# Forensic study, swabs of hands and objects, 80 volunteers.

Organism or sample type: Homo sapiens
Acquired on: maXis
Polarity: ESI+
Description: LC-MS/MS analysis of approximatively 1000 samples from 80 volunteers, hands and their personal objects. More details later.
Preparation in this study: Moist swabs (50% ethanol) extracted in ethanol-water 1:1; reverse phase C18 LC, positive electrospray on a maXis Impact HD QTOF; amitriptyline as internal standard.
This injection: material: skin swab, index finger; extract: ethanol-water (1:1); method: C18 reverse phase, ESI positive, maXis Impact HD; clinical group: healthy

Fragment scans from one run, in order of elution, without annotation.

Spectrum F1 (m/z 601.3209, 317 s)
M/Z | abundance
:--- | :---
123.0822 | 37
125.0595 | 27
139.0790 | 28
168.1075 | 27
187.0970 | 27
189.1129 | 38
205.1327 | 28
227.1286 | 88
228.1261 | 36
256.0550 | 27
331.1287 | 27
397.2141 | 39
413.2150 | 97
414.2222 | 30
415.2276 | 74
565.3030 | 31
583.3073 | 100
584.3217 | 74

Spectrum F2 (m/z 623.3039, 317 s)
M/Z | abundance
:--- | :---
111.1172 | 20
189.0910 | 29
248.9792 | 19
259.1690 | 19
283.1576 | 19
315.1883 | 21
330.1708 | 19
331.1178 | 22
337.2045 | 22
350.9430 | 22
371.2355 | 24
413.1975 | 22
435.1882 | 18
437.2202 | 31
485.0486 | 18
486.2008 | 22
486.5252 | 19
623.3016 | 100

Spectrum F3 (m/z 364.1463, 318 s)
M/Z | abundance
:--- | :---
91.0539 | 45
103.0105 | 54
115.0767 | 44
126.1020 | 49
131.0882 | 51
147.0603 | 47
154.9251 | 47
177.1330 | 100
195.1230 | 49
215.1954 | 49
216.1617 | 48
262.2310 | 50
287.1725 | 53
307.2871 | 45
314.1093 | 55
341.1292 | 85
359.1421 | 51
362.2493 | 45

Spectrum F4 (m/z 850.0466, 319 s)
M/Z | abundance
:--- | :---
197.1070 | 15
205.0957 | 15
311.1170 | 16
363.1314 | 18
373.3026 | 20
393.1891 | 16
444.2061 | 16
461.9942 | 15
543.9602 | 23
572.4168 | 16
594.3341 | 18
707.3501 | 15
808.0017 | 100
808.1001 | 20
808.9921 | 23
809.0287 | 17
848.4896 | 17
850.0510 | 39

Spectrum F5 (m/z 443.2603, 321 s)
M/Z | abundance
:--- | :---
153.0946 | 100
162.9313 | 64
216.2026 | 67
217.1214 | 65
227.1531 | 72
230.2431 | 72
249.1738 | 64
267.1631 | 68
275.0742 | 69
293.2103 | 64
300.1541 | 73
306.2844 | 64
349.2729 | 68
367.1693 | 64
400.2884 | 71
408.2944 | 67
423.2386 | 68
427.3463 | 66

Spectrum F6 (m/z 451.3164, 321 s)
M/Z | abundance
:--- | :---
95.0925 | 26
105.0685 | 26
107.0872 | 27
109.0919 | 25
147.1153 | 25
181.0810 | 26
187.1008 | 26
203.1332 | 27
215.1750 | 28
227.1318 | 27
268.2634 | 95
269.2707 | 40
293.1960 | 28
299.2730 | 26
321.1773 | 31
432.2877 | 26
449.2716 | 33
451.3149 | 100

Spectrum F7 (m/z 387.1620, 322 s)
M/Z | abundance
:--- | :---
109.1044 | 32
136.9195 | 35
149.1360 | 31
154.9297 | 42
185.0897 | 37
214.1091 | 29
254.2459 | 47
254.7748 | 34
259.1500 | 32
290.1718 | 29
341.1294 | 100
341.1643 | 57
342.1461 | 30
359.1434 | 70
361.1228 | 29
377.1460 | 35
382.1526 | 34
385.2321 | 30

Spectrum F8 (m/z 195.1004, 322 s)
M/Z | abundance
:--- | :---
85.0283 | 26
95.0421 | 21
107.0564 | 35
117.0620 | 45
132.0002 | 29
133.0919 | 40
135.0427 | 46
139.0299 | 41
139.0697 | 25
149.0545 | 40
152.0903 | 55
153.0184 | 50
159.1224 | 46
163.0786 | 58
167.0711 | 100

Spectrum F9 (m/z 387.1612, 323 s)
M/Z | abundance
:--- | :---
126.0790 | 15
154.9288 | 11
175.1092 | 11
176.9109 | 11
185.0906 | 100
186.0912 | 21
190.9538 | 11
203.1022 | 29
268.2643 | 12
322.3108 | 9
323.1241 | 10
341.1269 | 26
360.1488 | 15
364.1476 | 15
365.1507 | 16
377.1322 | 11
385.2659 | 11
385.3776 | 20

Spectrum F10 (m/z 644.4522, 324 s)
M/Z | abundance
:--- | :---
104.1090 | 31
123.1197 | 36
171.1314 | 28
173.1030 | 28
187.1172 | 29
205.0644 | 30
209.1144 | 30
211.1264 | 29
230.2447 | 100
245.1361 | 35
375.2506 | 28
454.1870 | 32
471.2652 | 31
499.7551 | 38
550.9393 | 31
561.3541 | 29
641.2856 | 49
641.3763 | 28

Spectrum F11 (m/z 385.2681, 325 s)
M/Z | abundance
:--- | :---
175.1059 | 10
185.0909 | 100
186.0950 | 11
203.1021 | 40
204.1031 | 5
280.2598 | 8
385.2679 | 17

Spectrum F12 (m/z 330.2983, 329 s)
M/Z | abundance
:--- | :---
123.1198 | 72
127.0930 | 84
149.0632 | 79
153.1636 | 64
199.0291 | 65
213.1823 | 73
238.2213 | 80
254.2455 | 65
255.2288 | 65
264.2083 | 87
269.2143 | 81
277.2051 | 65
288.1943 | 65
289.1805 | 68
293.1901 | 65
312.1713 | 72
328.2751 | 69
330.2955 | 100

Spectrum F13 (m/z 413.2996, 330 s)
M/Z | abundance
:--- | :---
101.0488 | 22
103.0388 | 21
181.0570 | 27
220.1313 | 24
254.2462 | 100
255.2515 | 44
256.2588 | 21
259.8064 | 26
294.2802 | 21
312.2816 | 26
331.2084 | 22
333.1431 | 21
346.1149 | 20
349.1207 | 20
368.2101 | 25
397.3113 | 23
409.1466 | 20
411.2289 | 21

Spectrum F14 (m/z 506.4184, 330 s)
M/Z | abundance
:--- | :---
89.0599 | 48
133.0828 | 52
141.1625 | 60
149.0972 | 48
200.1271 | 52
226.0845 | 47
255.0128 | 48
266.2089 | 100
285.1851 | 52
408.2946 | 49
423.3412 | 56
424.3357 | 78
424.3969 | 62
427.2951 | 91
469.2522 | 52
491.3386 | 49
503.7851 | 49
504.2324 | 74

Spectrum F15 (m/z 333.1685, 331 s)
M/Z | abundance
:--- | :---
105.0278 | 11
109.1023 | 12
151.1138 | 11
171.1395 | 13
193.1557 | 15
221.1796 | 11
226.2124 | 12
227.2230 | 14
243.2103 | 11
245.0709 | 11
245.1767 | 14
253.2134 | 100
254.2134 | 38
254.2833 | 10
255.2129 | 11
255.2479 | 12
275.0876 | 14
289.1704 | 11

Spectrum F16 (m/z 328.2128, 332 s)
M/Z | abundance
:--- | :---
95.0887 | 18
98.9833 | 19
115.0235 | 17
127.1507 | 16
131.0291 | 19
143.1026 | 17
161.1297 | 16
169.1960 | 32
213.1010 | 17
226.2146 | 23
226.2789 | 16
227.2278 | 18
231.2306 | 100
232.2303 | 33
248.2585 | 46
249.2572 | 17
265.2141 | 19
312.2590 | 17

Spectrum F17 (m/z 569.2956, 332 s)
M/Z | abundance
:--- | :---
90.0533 | 25
111.0754 | 25
130.1522 | 22
139.0768 | 24
174.1115 | 23
189.1349 | 24
193.1529 | 27
199.1660 | 25
204.1091 | 25
223.2168 | 26
227.1270 | 34
256.2341 | 25
258.2036 | 24
385.2170 | 35
411.2784 | 26
489.3336 | 100
490.3376 | 37
490.4138 | 24

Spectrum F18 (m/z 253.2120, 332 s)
M/Z | abundance
:--- | :---
83.0493 | 16
99.0822 | 20
105.0686 | 22
122.1050 | 17
123.0812 | 20
127.1109 | 20
135.1154 | 15
141.0860 | 27
147.1086 | 22
151.1162 | 24
179.1203 | 24
201.1634 | 20
208.1820 | 22
214.0045 | 17
217.1877 | 23
219.1738 | 19
237.1842 | 29
253.2152 | 100

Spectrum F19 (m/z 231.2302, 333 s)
M/Z | abundance
:--- | :---
85.0613 | 71
99.1139 | 95
113.1296 | 88
144.1102 | 78
193.0286 | 100
212.2310 | 92

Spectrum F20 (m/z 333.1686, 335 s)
M/Z | abundance
:--- | :---
105.0335 | 5
149.0590 | 100
150.0621 | 20
253.2126 | 21
254.2146 | 5

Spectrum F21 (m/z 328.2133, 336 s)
M/Z | abundance
:--- | :---
85.1016 | 6
95.0906 | 6
127.0887 | 37
128.0700 | 85
145.0974 | 39
165.1260 | 8
169.1931 | 11
169.9607 | 7
200.0766 | 6
218.1949 | 6
226.2134 | 18
231.2294 | 18
235.2015 | 8
248.2518 | 17
267.2056 | 7
268.2624 | 100
269.2623 | 16
326.3604 | 7

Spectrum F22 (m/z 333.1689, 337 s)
M/Z | abundance
:--- | :---
105.0381 | 12
131.0201 | 16
149.0566 | 32
150.0598 | 10
151.0943 | 12
157.1103 | 14
177.0936 | 10
185.1106 | 9
193.1199 | 13
238.2602 | 11
253.2135 | 100
254.2227 | 10
269.2275 | 11
281.2012 | 14
294.2532 | 12
299.2563 | 11
315.1852 | 9
331.2401 | 12

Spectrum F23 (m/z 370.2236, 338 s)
M/Z | abundance
:--- | :---
101.0589 | 7
123.0845 | 9
127.1109 | 6
183.0580 | 7
189.1159 | 10
204.9109 | 6
212.2141 | 6
213.1534 | 6
250.2484 | 6
254.2452 | 12
268.2615 | 100
269.2663 | 18
270.2689 | 7
282.2785 | 55
283.2858 | 8
345.2105 | 8
346.2132 | 7
356.2333 | 7

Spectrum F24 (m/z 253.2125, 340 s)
M/Z | abundance
:--- | :---
97.0645 | 16
99.0487 | 32
99.0761 | 30
128.0518 | 37
137.0983 | 24
151.1163 | 24
152.1125 | 18
161.1274 | 17
167.1143 | 26
189.1296 | 30
193.7697 | 22
195.1396 | 34
207.2081 | 21
211.0834 | 24
232.1478 | 42
235.2118 | 59
253.2123 | 100

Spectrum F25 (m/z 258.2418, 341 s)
M/Z | abundance
:--- | :---
76.0741 | 36
99.0467 | 13
123.0846 | 11
137.1332 | 13
142.0677 | 10
183.1737 | 10
185.0968 | 13
198.1552 | 15
203.0995 | 10
213.1041 | 11
221.1532 | 10
221.2271 | 11
227.1381 | 12
240.2303 | 18
241.2335 | 10
242.2225 | 11
243.8930 | 11
258.2397 | 100

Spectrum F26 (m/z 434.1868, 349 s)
M/Z | abundance
:--- | :---
199.1676 | 100
223.1309 | 25
225.1521 | 16
241.1453 | 16
243.1585 | 39
244.1639 | 18
261.1732 | 12
297.2301 | 13
298.2665 | 15
299.2785 | 26
313.1986 | 18
331.2108 | 64
357.2314 | 27
375.2401 | 17
392.6652 | 16
394.1924 | 12
411.1683 | 33
429.1744 | 12

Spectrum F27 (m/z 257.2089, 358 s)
M/Z | abundance
:--- | :---
95.0844 | 25
109.0629 | 28
109.0961 | 25
125.0952 | 25
125.1307 | 23
131.0997 | 42
165.1694 | 32
169.0936 | 25
183.1769 | 19
198.0124 | 32
201.1860 | 41
215.1139 | 39
216.0041 | 23
220.2140 | 38
220.9373 | 20
238.2202 | 31
240.2680 | 40
257.2119 | 100

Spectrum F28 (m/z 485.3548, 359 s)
M/Z | abundance
:--- | :---
185.0807 | 6
215.1635 | 6
245.1300 | 5
255.1590 | 6
262.1862 | 5
281.2510 | 6
308.2935 | 100
309.2973 | 29
310.3058 | 10
311.2598 | 6
350.3004 | 9
363.3090 | 7
401.2578 | 6
402.2719 | 6
408.3649 | 18
421.2700 | 8
483.2146 | 8
483.4348 | 7

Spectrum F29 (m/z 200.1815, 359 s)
M/Z | abundance
:--- | :---
114.0877 | 20
126.0933 | 12
128.1057 | 26
142.1198 | 20
154.1246 | 21
155.1134 | 25
156.1450 | 17
165.1593 | 19
171.1498 | 17
183.1549 | 23
193.1282 | 17
196.1706 | 19
197.0654 | 21
200.1800 | 100

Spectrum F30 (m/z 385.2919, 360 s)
M/Z | abundance
:--- | :---
109.0650 | 12
121.0924 | 12
135.0831 | 14
148.1255 | 15
180.1088 | 12
219.1386 | 16
225.1173 | 14
243.0958 | 13
269.2503 | 13
277.2267 | 13
322.2759 | 13
326.6911 | 15
327.0724 | 22
369.2487 | 13
371.2415 | 14
383.2801 | 23
383.4358 | 14
385.2910 | 100
